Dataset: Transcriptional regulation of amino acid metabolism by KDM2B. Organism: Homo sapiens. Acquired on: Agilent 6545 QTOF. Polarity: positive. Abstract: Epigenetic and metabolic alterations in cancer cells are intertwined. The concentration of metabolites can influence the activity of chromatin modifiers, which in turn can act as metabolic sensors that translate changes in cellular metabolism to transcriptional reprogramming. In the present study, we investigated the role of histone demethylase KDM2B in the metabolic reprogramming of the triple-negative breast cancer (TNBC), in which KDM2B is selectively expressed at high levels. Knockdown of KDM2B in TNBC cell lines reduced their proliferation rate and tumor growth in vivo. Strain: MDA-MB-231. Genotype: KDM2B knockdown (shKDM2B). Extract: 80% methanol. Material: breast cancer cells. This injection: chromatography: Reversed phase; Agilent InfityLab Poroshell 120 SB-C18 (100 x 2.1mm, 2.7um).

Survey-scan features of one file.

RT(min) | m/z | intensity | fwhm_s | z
7.66 | 595.8092 | 2.5e5 | 4 | -
7.66 | 316.2111 | 2.5e5 | 11 | 1
7.66 | 985.5039 | 1.6e5 | 5 | -
7.68 | 794.0774 | 1.0e6 | 4 | 1
7.68 | 260.1847 | 5.5e5 | 5 | -
7.68 | 959.0953 | 2.6e5 | 5 | -
7.69 | 956.4896 | 1.1e6 | 4 | 1
7.69 | 956.2926 | 1.1e6 | 4 | 1
7.69 | 956.0893 | 7.9e5 | 5 | 1
7.69 | 956.6922 | 7.4e5 | 4 | -
7.69 | 797.0784 | 7.0e5 | 5 | 3
7.69 | 796.9080 | 5.8e5 | 4 | 3
7.69 | 956.8917 | 4.2e5 | 5 | -
7.69 | 683.3532 | 4.0e5 | 5 | -
7.69 | 955.8918 | 3.6e5 | 5 | -
7.69 | 598.0604 | 3.2e5 | 4 | -
7.69 | 683.4973 | 3.2e5 | 6 | -
7.69 | 683.2092 | 3.0e5 | 4 | -
7.69 | 958.8923 | 2.7e5 | 4 | -
7.69 | 683.6394 | 2.5e5 | 5 | -
7.69 | 959.2938 | 2.3e5 | 5 | -
7.69 | 598.1852 | 2.3e5 | 11 | -
7.69 | 796.7424 | 2.3e5 | 5 | -
7.69 | 598.3099 | 1.7e5 | 6 | -
7.69 | 959.4950 | 1.7e5 | 5 | -
7.69 | 599.8124 | 1.6e5 | 4 | -
7.69 | 652.0280 | 1.6e5 | 4 | 3
7.69 | 683.7813 | 1.6e5 | 6 | -
7.69 | 597.9352 | 1.5e5 | 10 | 2
7.70 | 503.2810 | 2.5e5 | 4 | -
7.70 | 292.1747 | 1.9e5 | 13 | -
7.70 | 799.4138 | 1.7e5 | 4 | 3
7.74 | 336.1912 | 3.4e5 | 4 | -
7.74 | 483.2265 | 3.2e5 | 5 | 1
7.75 | 568.1739 | 6.0e5 | 7 | -
7.75 | 568.2994 | 3.1e5 | 8 | -
7.76 | 647.1987 | 1.1e6 | 4 | -
7.76 | 566.4243 | 1.1e6 | 4 | -
7.76 | 567.7985 | 1.0e6 | 7 | -
7.76 | 568.0487 | 8.9e5 | 6 | -
7.76 | 649.0539 | 8.0e5 | 8 | -
7.76 | 503.1549 | 7.3e5 | 5 | -
7.76 | 648.7678 | 6.9e5 | 8 | -
7.76 | 1134.8379 | 5.3e5 | 8 | 1
7.76 | 649.1983 | 5.1e5 | 6 | -
7.76 | 503.2666 | 4.9e5 | 5 | -
7.76 | 757.2293 | 4.9e5 | 8 | -
7.76 | 341.1158 | 4.4e5 | 5 | -
7.76 | 1135.0893 | 4.4e5 | 8 | -
7.76 | 910.8762 | 2.7e5 | 9 | -
7.76 | 503.4894 | 2.5e5 | 4 | -
7.76 | 502.9327 | 2.1e5 | 4 | -
7.76 | 246.1329 | 2.0e5 | 27 | -
7.76 | 759.3982 | 2.0e5 | 8 | -
7.76 | 937.6841 | 1.8e5 | 6 | -
7.76 | 569.4252 | 1.7e5 | 6 | -
7.76 | 592.3146 | 1.6e5 | 4 | -
7.77 | 1184.8604 | 1.6e6 | 5 | 1
7.77 | 947.6866 | 1.3e6 | 6 | -
7.77 | 789.9078 | 1.2e6 | 5 | 1
7.77 | 677.2064 | 1.1e6 | 4 | 1
7.77 | 592.6824 | 9.8e5 | 5 | -
7.77 | 1130.3397 | 9.4e5 | 6 | -
7.77 | 678.0668 | 6.1e5 | 5 | -
7.77 | 593.4333 | 5.9e5 | 5 | -
7.77 | 567.6735 | 4.1e5 | 6 | -
7.77 | 503.0434 | 4.0e5 | 5 | 3
7.77 | 527.1641 | 3.8e5 | 4 | 3
7.77 | 593.5596 | 3.2e5 | 4 | -
7.77 | 139.0751 | 2.9e5 | 20 | -
7.77 | 560.2952 | 2.1e5 | 5 | -
7.77 | 527.0523 | 2.0e5 | 4 | 3
7.77 | 781.2372 | 1.8e5 | 7 | -
7.77 | 908.8731 | 1.8e5 | 7 | -
7.77 | 669.9196 | 1.8e5 | 4 | -
7.77 | 937.4853 | 1.8e5 | 7 | -
7.77 | 915.8568 | 1.6e5 | 6 | -
7.77 | 980.4979 | 1.6e5 | 6 | -
7.78 | 948.6881 | 1.6e6 | 5 | -
7.78 | 1184.6085 | 1.3e6 | 5 | 2
7.78 | 677.9231 | 1.2e6 | 5 | -
7.78 | 1185.3578 | 1.0e6 | 6 | -
7.78 | 1184.3590 | 4.8e5 | 4 | -
7.78 | 527.2751 | 4.2e5 | 3 | -
7.78 | 566.5496 | 3.9e5 | 5 | 1
7.78 | 756.5611 | 2.8e5 | 9 | 1
7.78 | 610.0639 | 1.9e5 | 6 | -
7.80 | 394.1968 | 7.6e5 | 4 | 1
7.80 | 980.6969 | 1.9e5 | 5 | -
7.81 | 908.0740 | 1.2e6 | 8 | -
7.81 | 951.2870 | 1.2e6 | 6 | -
7.81 | 907.8736 | 1.1e6 | 8 | -
7.81 | 648.9118 | 1.1e6 | 7 | -
7.81 | 908.2724 | 1.1e6 | 8 | -
7.81 | 908.4738 | 9.4e5 | 8 | -
7.81 | 567.9237 | 8.9e5 | 8 | -
7.81 | 951.6900 | 8.2e5 | 5 | -
7.81 | 756.8954 | 7.0e5 | 8 | -
7.81 | 1134.5904 | 7.0e5 | 3 | 1
7.81 | 793.0757 | 6.9e5 | 6 | -
